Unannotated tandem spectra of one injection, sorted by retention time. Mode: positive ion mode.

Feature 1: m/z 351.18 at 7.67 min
mz I
157.101 237
231.138 294
245.153 237
255.138 223
273.149 332
287.164 269
301.143 255
319.154 240
333.170 366
351.179 999

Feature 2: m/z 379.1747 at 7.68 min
mz I
119.086 135
213.128 120
241.122 138
255.137 134
301.142 180
319.154 124
329.137 125
347.149 155
361.164 166
379.173 999

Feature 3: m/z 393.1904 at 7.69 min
mz I
226.044 169
241.124 186
255.138 243
269.154 181
283.133 194
297.148 159
315.158 259
361.164 269
375.178 253
393.189 999

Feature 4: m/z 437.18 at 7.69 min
mz I
119.086 627
123.081 644
173.097 718
317.138 664
327.158 739
341.175 741
401.197 629
405.145 999
405.192 622
419.212 780

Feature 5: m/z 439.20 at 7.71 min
mz I
95.049 165
109.065 165
119.086 180
171.117 171
241.122 192
301.142 181
329.137 181
389.159 167
407.166 273
439.195 999

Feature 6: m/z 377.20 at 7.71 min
mz I
157.102 207
171.116 238
239.143 218
285.148 258
299.163 319
327.159 229
345.132 284
345.170 219
359.186 367
377.195 999

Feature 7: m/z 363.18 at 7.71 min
mz I
243.139 168
257.154 163
271.132 159
285.148 228
299.164 174
303.159 183
317.175 200
331.153 205
345.169 228
363.179 999

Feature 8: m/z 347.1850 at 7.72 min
mz I
107.086 178
157.102 184
213.127 162
255.137 169
269.153 203
283.168 214
287.164 167
301.179 264
329.174 303
347.184 999

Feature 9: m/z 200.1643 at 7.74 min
mz I
81.070 994
85.065 523
95.086 999
105.070 137
119.086 163
123.117 170
128.951 139
147.117 641
165.127 457
183.138 258

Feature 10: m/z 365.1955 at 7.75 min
mz I
171.117 283
227.143 268
241.122 279
287.164 351
301.179 324
315.158 273
333.131 266
333.164 299
347.185 467
365.195 999

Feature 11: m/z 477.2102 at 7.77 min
mz I
81.070 92
95.049 95
95.085 91
105.070 90
107.086 99
109.101 98
119.086 89
147.080 93
459.201 139
477.216 999

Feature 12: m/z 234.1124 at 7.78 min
mz I
202.086 189
204.066 133
219.089 999
234.113 603

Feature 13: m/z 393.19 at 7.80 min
mz I
171.117 156
255.137 154
269.153 157
301.143 157
315.158 234
333.168 169
343.154 183
361.164 222
375.181 198
393.189 999

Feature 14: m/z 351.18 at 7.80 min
mz I
145.101 172
159.117 186
171.117 179
227.143 183
273.148 271
287.164 176
301.142 175
319.153 197
333.169 296
351.179 999

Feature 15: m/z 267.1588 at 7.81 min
mz I
97.065 258
135.081 265
175.112 250
189.128 422
193.123 538
207.138 755
217.123 622
235.133 831
249.148 291
267.159 999

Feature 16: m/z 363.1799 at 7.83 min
mz I
183.117 140
225.128 149
243.139 139
257.153 143
271.133 166
285.148 204
299.164 139
317.175 163
345.170 265
363.179 999

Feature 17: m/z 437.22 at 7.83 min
mz I
107.085 646
171.117 620
281.153 682
285.148 652
299.165 755
341.175 772
355.140 635
377.158 675
405.148 999
419.207 725

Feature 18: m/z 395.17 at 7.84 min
mz I
243.138 136
257.118 145
271.132 139
299.164 155
303.159 138
317.174 149
345.170 189
363.141 168
377.199 171
395.167 999

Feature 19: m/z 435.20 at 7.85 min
mz I
95.086 80
145.101 73
173.096 75
237.128 75
297.148 79
311.163 75
357.169 76
403.174 97
417.187 120
435.206 999

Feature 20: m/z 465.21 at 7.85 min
mz I
95.086 767
119.086 990
121.101 670
123.080 687
135.080 732
171.117 848
295.132 727
369.169 902
387.180 845
433.185 999

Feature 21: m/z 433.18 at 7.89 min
mz I
107.086 48
121.101 46
157.101 52
171.117 50
355.190 50
401.150 78
401.197 55
415.171 56
415.217 72
433.177 999

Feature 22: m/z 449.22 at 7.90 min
mz I
107.086 795
109.065 588
157.101 622
185.096 627
353.174 591
405.188 697
417.151 710
417.191 900
431.208 999
447.345 852

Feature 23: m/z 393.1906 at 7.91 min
mz I
119.086 178
161.096 285
255.138 163
297.148 181
301.143 210
315.158 224
343.154 202
361.164 297
375.180 253
393.189 999

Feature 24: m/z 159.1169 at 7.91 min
mz I
91.054 143
105.070 36
115.054 40
117.070 999
129.070 26
130.078 24
131.086 160
144.094 44
159.117 736

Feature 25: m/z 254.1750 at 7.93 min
mz I
117.070 32
121.065 41
159.117 689
177.091 379
191.107 40
219.138 999
254.175 23

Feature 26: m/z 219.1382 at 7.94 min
mz I
91.054 23
105.070 39
117.070 180
121.065 171
131.086 52
145.065 29
159.117 999
177.091 524
191.107 55
219.138 124

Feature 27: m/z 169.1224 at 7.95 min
mz I
81.070 89
91.054 95
93.070 999
105.070 132
107.086 108
109.101 62
111.081 275
123.117 116
133.101 486
151.112 148

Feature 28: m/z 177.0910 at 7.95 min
mz I
91.054 175
105.070 230
117.070 311
121.065 456
131.086 623
145.065 178
149.096 189
159.081 999
159.117 253
177.091 855

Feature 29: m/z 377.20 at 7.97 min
mz I
197.133 147
229.123 149
267.138 151
281.154 153
285.149 188
299.164 214
317.174 154
345.170 205
359.186 260
377.195 999

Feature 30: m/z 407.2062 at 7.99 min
mz I
81.070 189
157.101 188
171.117 193
241.123 203
311.164 198
315.159 206
329.175 231
375.140 216
389.197 224
407.207 999

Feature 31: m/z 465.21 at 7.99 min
mz I
107.086 109
119.086 103
121.101 108
133.101 116
135.080 120
373.164 107
433.186 182
447.200 117
447.347 122
465.213 999

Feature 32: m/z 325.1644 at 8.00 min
mz I
173.096 404
187.112 424
205.123 522
215.107 369
233.118 783
247.132 351
265.143 749
266.154 390
293.137 429
325.163 999

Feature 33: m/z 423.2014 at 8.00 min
mz I
145.101 206
157.101 151
205.122 191
299.164 150
313.143 187
327.159 159
345.171 150
391.173 172
405.188 171
423.204 999

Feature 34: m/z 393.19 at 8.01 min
mz I
119.085 127
171.117 129
255.139 132
301.144 133
315.159 181
343.154 154
347.186 244
361.164 166
375.179 205
393.189 999

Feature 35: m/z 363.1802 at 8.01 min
mz I
157.101 142
229.121 125
257.154 139
271.133 116
285.148 202
299.164 122
317.174 144
331.153 167
345.169 257
363.179 999

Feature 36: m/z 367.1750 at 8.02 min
mz I
157.101 173
173.096 172
215.107 235
229.122 192
243.138 169
247.133 178
257.118 207
275.127 189
289.144 225
367.173 999

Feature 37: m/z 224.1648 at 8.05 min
mz I
93.070 39
150.026 30
150.091 31
152.107 37
163.100 38
164.107 280
165.055 46
178.123 48
206.154 755
224.165 999

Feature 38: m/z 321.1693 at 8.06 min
mz I
107.086 182
157.101 185
187.112 176
201.128 175
215.143 178
229.122 226
243.138 215
261.149 189
303.158 261
321.168 999

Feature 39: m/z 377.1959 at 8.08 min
mz I
107.086 147
159.117 495
271.169 147
285.148 150
299.164 212
317.138 154
327.159 163
345.170 246
359.186 312
377.195 999

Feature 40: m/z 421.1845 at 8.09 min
mz I
107.086 75
157.101 80
283.132 76
297.148 77
311.164 76
343.155 89
359.183 74
389.154 135
403.212 75
421.183 999

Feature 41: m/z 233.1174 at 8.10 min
mz I
117.070 75
121.065 39
145.101 316
155.086 63
173.096 999
177.091 287
205.123 166
233.118 456

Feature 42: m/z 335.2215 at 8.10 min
mz I
171.117 282
173.133 384
205.123 250
217.123 262
219.138 329
243.138 411
299.200 439
305.211 482
317.211 999
335.222 572

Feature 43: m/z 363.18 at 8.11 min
mz I
225.129 146
243.139 147
257.153 142
285.148 172
295.092 135
299.164 132
317.174 158
331.154 122
345.170 214
363.179 999

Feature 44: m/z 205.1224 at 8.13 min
mz I
105.070 95
117.070 204
121.065 180
131.086 73
145.065 73
145.101 999
159.117 120
163.112 68
177.091 480
205.123 221

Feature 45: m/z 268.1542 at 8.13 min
mz I
145.101 152
173.096 376
177.091 158
191.107 107
205.123 259
233.117 999
251.128 38
268.154 24

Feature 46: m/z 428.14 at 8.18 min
mz I
93.010 999
149.037 32
151.052 463
185.013 197
203.024 56
209.095 69
227.089 47
228.093 40
243.055 85
411.112 56

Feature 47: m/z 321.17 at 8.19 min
mz I
133.101 155
145.101 155
159.117 144
187.112 140
243.139 167
275.164 131
289.143 137
303.159 195
303.195 134
321.168 999

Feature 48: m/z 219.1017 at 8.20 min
mz I
131.086 194
145.101 448
155.086 165
159.081 189
159.117 485
163.075 365
173.096 402
177.092 138
191.107 317
219.102 999

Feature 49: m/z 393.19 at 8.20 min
mz I
145.101 131
171.116 128
241.123 134
255.138 136
297.148 153
301.143 144
315.159 180
361.164 235
375.179 206
393.189 999

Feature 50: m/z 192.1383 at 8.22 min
mz I
83.086 40
100.076 38
109.052 60
110.060 60
118.065 42
119.049 709
122.060 149
136.076 195
150.091 68
192.138 999

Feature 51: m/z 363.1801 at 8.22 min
mz I
95.086 135
107.085 133
121.101 162
157.102 153
257.153 146
285.148 160
331.153 173
345.169 178
345.206 130
363.178 999

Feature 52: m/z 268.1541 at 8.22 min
mz I
145.101 209
163.075 45
173.097 44
191.107 138
205.123 999
219.102 184
233.119 56
236.165 34
251.128 30
268.156 38

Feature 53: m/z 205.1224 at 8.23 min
mz I
83.086 53
105.070 57
117.070 173
131.085 83
145.101 999
147.117 51
159.117 133
173.116 53
187.112 67
205.123 211

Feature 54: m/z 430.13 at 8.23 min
mz I
93.010 999
95.007 475
151.052 312
153.049 164
185.013 98
187.010 209
209.095 72
245.052 92
363.180 47
413.106 106

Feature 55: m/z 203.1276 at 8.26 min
mz I
83.049 117
83.086 217
101.060 115
111.044 999
111.080 162
115.075 651
129.055 360
143.070 723
161.081 496
189.112 157

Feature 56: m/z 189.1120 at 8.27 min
mz I
83.086 999
93.070 53
111.080 664
121.065 38
129.091 47
139.075 281
143.107 115
157.086 260
161.096 45
189.112 367

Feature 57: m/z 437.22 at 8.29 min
mz I
105.070 763
107.086 791
119.085 831
135.080 746
157.101 840
197.132 768
359.186 901
387.179 977
405.150 777
405.196 999

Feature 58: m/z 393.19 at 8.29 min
mz I
107.085 129
157.101 122
159.117 116
269.153 125
283.133 130
301.143 131
315.158 134
361.163 174
375.176 135
393.188 999

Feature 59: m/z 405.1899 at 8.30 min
mz I
109.065 78
201.091 93
243.101 98
267.137 83
345.170 125
369.128 103
373.163 127
387.173 98
387.216 76
405.188 999

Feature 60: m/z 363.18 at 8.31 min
mz I
183.117 136
225.127 140
243.138 136
257.154 135
285.148 220
299.163 173
317.174 185
331.154 174
345.169 202
363.178 999

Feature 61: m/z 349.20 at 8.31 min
mz I
107.086 232
157.122 255
271.133 266
271.167 228
285.185 207
289.143 231
313.179 223
317.139 210
331.190 353
349.200 999

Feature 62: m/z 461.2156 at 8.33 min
mz I
81.070 483
95.049 717
107.086 862
109.065 744
119.086 747
121.101 706
133.101 793
143.086 469
173.096 464
443.203 999

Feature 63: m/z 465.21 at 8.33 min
mz I
95.086 131
109.065 122
121.101 112
147.117 111
327.159 164
405.189 124
433.144 162
433.189 130
447.243 113
465.206 999

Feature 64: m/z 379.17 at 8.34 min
mz I
107.086 100
119.085 100
213.127 113
241.123 113
269.153 121
301.143 101
301.180 123
361.165 105
361.202 112
379.173 999

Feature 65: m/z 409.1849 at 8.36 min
mz I
157.101 106
159.116 102
171.117 126
243.136 106
299.125 133
331.151 117
359.186 124
377.155 150
391.210 104
409.179 999

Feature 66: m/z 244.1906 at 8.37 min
mz I
81.070 70
83.086 76
93.070 66
107.086 53
149.133 300
159.117 53
166.159 190
167.143 141
184.170 49
212.165 999

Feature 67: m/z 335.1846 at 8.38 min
mz I
119.086 185
157.102 181
159.117 195
173.096 184
257.154 265
285.148 207
303.158 189
317.174 331
317.211 219
335.183 999

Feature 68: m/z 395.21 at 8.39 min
mz I
123.081 265
285.148 309
299.163 370
317.175 299
327.160 271
345.170 390
359.186 287
363.183 345
377.195 289
395.205 999

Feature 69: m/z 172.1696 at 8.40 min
mz I
116.107 179
130.159 170
172.170 999

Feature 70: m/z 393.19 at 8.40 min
mz I
93.070 129
173.096 115
255.140 126
283.133 141
297.147 137
315.158 176
343.154 151
361.164 167
375.216 121
393.188 999

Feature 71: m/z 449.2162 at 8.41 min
mz I
81.070 680
107.086 814
109.101 648
119.085 697
135.080 742
171.117 817
197.133 709
399.179 723
417.190 999
431.204 753

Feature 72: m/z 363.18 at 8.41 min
mz I
105.070 116
145.101 121
197.132 144
243.139 113
257.153 137
285.148 204
331.152 180
345.169 172
345.207 129
363.178 999

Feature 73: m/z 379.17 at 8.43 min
mz I
161.133 169
171.117 139
213.128 122
255.138 150
269.154 121
301.143 122
301.179 146
329.176 124
347.148 141
379.173 999

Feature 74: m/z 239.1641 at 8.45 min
mz I
85.065 199
109.101 999
113.060 204
121.101 188
147.117 199
149.096 308
163.112 155
189.128 154
221.154 159
239.164 489

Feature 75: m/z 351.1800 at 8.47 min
mz I
107.086 174
119.086 170
213.128 174
259.133 169
273.148 235
301.142 158
319.153 209
333.172 197
333.201 178
351.178 999

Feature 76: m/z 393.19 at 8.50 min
mz I
241.122 105
255.138 105
269.155 121
273.148 114
301.142 101
315.158 169
333.170 121
361.163 138
375.217 105
393.188 999

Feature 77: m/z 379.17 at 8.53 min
mz I
145.101 127
185.132 128
269.154 122
301.143 126
319.154 140
329.174 123
347.155 153
347.181 173
361.202 167
379.172 999

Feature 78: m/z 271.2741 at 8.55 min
mz I
95.085 24
109.101 24
183.175 28
240.232 999
254.248 133
271.274 341

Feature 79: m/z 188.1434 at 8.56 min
mz I
106.065 14
118.065 14
132.081 181
144.081 19
145.089 26
146.097 203
158.097 32
159.104 30
173.120 22
188.143 999

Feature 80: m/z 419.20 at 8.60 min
mz I
95.086 61
105.070 56
109.065 55
119.085 56
133.101 54
135.080 63
369.169 59
387.177 81
401.195 71
419.204 999

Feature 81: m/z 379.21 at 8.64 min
mz I
159.116 123
161.133 123
199.112 113
241.123 113
287.163 130
301.179 147
329.174 154
347.185 126
361.200 119
379.210 999

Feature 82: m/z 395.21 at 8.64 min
mz I
107.086 380
161.096 348
225.127 335
243.138 353
285.148 452
299.164 376
303.159 366
317.175 457
327.158 346
395.205 999

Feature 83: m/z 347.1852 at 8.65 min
mz I
121.101 117
159.117 206
201.127 124
205.122 131
229.122 123
247.132 146
269.153 105
287.163 123
329.174 159
347.184 999

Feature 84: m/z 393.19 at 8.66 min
mz I
107.086 125
123.080 111
213.127 127
255.138 122
269.153 119
283.133 107
315.158 178
361.162 153
375.180 130
393.188 999

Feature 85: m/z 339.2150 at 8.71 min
mz I
187.111 61
225.164 70
229.123 85
247.132 52
261.148 53
271.169 72
289.179 110
307.153 73
321.170 50
339.215 999

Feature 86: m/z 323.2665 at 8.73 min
mz I
157.101 39
213.126 41
231.138 40
245.154 54
262.214 999
263.165 45
291.158 57
305.174 61
308.244 39
323.267 427

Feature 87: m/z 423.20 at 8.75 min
mz I
95.049 110
107.085 127
109.065 109
119.086 123
225.128 129
285.149 113
313.143 156
345.170 119
391.174 178
423.198 999

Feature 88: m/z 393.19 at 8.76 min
mz I
241.123 133
255.138 172
283.133 127
301.143 122
315.158 145
333.169 108
343.153 124
361.164 151
375.178 150
393.188 999

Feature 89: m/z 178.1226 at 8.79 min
mz I
88.022 11
91.054 129
119.049 410
178.123 999

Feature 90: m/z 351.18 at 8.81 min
mz I
107.085 216
145.101 172
159.117 186
167.107 200
235.133 275
273.148 176
287.200 219
319.152 252
333.206 190
351.178 999

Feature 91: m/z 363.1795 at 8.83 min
mz I
171.117 121
243.138 103
247.170 149
285.148 122
285.184 104
303.158 106
331.153 116
345.168 102
345.202 112
363.178 999

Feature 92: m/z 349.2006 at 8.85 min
mz I
119.086 244
171.117 211
173.096 161
257.154 162
271.169 238
285.184 248
313.179 159
317.174 188
331.190 329
349.200 999

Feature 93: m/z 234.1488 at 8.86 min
mz I
130.065 44
143.086 51
144.081 52
155.073 43
170.096 999
172.076 204
187.099 274
202.123 432
234.149 34

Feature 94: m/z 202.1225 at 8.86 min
mz I
130.065 114
130.159 131
131.163 344
143.086 100
144.081 165
155.073 78
170.097 999
172.076 704
187.099 929
202.123 917

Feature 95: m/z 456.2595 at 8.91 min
mz I
88.022 407
116.053 871
148.025 54
329.139 59
361.163 48
389.197 51
407.167 54
407.210 65
415.172 62
456.261 999

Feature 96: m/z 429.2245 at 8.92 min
mz I
95.086 137
107.085 96
109.101 144
121.101 147
135.080 65
161.096 61
173.096 62
199.112 62
411.292 66
429.226 999

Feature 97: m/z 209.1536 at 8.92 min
mz I
81.070 346
84.960 360
95.086 888
105.070 346
107.086 999
131.086 326
133.101 834
151.112 304
173.133 611
191.143 322

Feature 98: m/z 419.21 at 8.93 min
mz I
107.086 96
109.065 122
121.102 115
135.081 124
157.101 94
209.117 89
359.185 96
387.179 112
401.195 110
419.207 999

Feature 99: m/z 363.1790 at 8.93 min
mz I
93.070 107
133.101 94
145.101 100
157.101 100
197.132 96
225.128 109
285.148 107
331.153 124
331.190 105
363.178 999

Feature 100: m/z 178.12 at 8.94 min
mz I
91.054 27
119.049 91
122.032 38
149.023 250
150.027 999
178.123 206

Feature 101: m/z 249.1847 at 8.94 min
mz I
107.086 98
133.101 150
147.117 187
161.133 119
163.148 220
177.164 103
189.164 251
203.180 230
221.190 166
249.185 999

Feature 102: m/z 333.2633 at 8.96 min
mz I
81.070 574
93.070 202
95.086 440
109.101 380
113.096 243
121.101 247
123.117 206
133.101 242
135.117 285
279.232 999

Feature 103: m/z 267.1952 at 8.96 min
mz I
133.101 105
147.117 142
161.133 94
163.148 145
177.164 74
189.164 185
203.180 175
213.164 77
221.190 141
249.185 999

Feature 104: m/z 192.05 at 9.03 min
mz I
94.065 63
100.076 20
116.050 36
119.049 403
128.019 75
133.065 31
150.037 468
160.022 877
178.032 23
192.048 999

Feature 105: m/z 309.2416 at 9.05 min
mz I
81.070 535
93.070 578
95.086 541
99.081 605
107.086 737
109.101 563
121.101 516
133.101 565
231.139 613
277.215 999

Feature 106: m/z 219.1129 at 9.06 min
mz I
130.065 22
143.073 27
157.089 94
158.097 999
171.104 43
172.112 521
173.120 856
174.091 25
219.113 148

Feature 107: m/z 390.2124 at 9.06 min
mz I
83.049 59
95.085 26
101.060 112
111.044 438
129.055 146
169.086 135
187.097 819
227.128 100
245.138 68
373.186 999

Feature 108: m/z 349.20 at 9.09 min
mz I
107.086 171
119.086 187
171.117 174
174.128 188
185.096 190
199.112 201
299.164 179
317.174 178
331.190 211
349.200 999

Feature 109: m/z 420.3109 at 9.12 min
mz I
81.070 131
94.065 484
96.081 790
105.070 116
121.065 157
150.128 143
205.123 170
384.290 288
402.301 999
420.311 311

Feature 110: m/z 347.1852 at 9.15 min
mz I
107.086 125
159.117 140
183.117 178
255.175 232
283.170 134
287.163 116
301.180 244
315.158 126
329.174 125
347.184 999

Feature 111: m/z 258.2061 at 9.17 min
mz I
81.070 83
83.086 60
95.086 71
107.086 70
163.148 201
173.133 83
180.175 236
181.159 105
208.170 59
226.180 999

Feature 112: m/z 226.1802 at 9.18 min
mz I
81.070 206
83.086 176
95.086 186
97.101 122
107.086 151
121.101 137
163.148 273
180.175 704
181.159 103
226.180 999

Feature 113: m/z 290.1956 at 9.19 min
mz I
109.101 76
111.044 177
135.117 59
153.127 169
163.112 285
181.122 383
191.107 494
209.117 259
227.128 999
241.143 433

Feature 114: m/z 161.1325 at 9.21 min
mz I
91.054 292
105.070 272
119.086 381
133.101 281
161.133 999

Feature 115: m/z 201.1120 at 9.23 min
mz I
83.049 215
95.086 42
97.065 106
111.044 999
115.075 425
129.055 303
143.070 189
161.081 83
169.086 44
201.112 419

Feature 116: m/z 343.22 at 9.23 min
mz I
158.096 38
287.154 35
313.169 999
327.185 404
328.193 276
343.217 868

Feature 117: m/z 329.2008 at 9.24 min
mz I
157.089 120
158.097 72
189.078 97
313.169 15
314.176 146
329.201 999

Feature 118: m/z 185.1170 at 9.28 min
mz I
79.054 215
81.070 145
83.049 38
83.086 395
93.070 110
97.101 999
107.086 348
111.080 46
125.096 516
135.080 85

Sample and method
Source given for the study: environmental samples
Instrument: Q Exactive
Preparation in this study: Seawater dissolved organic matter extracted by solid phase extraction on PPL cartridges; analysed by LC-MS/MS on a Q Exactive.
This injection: material: coral reef seawater dissolved organic matter; extract: PPL solid phase extraction; setting: coral reef
Project: Coral Reef DOM - HRAMP
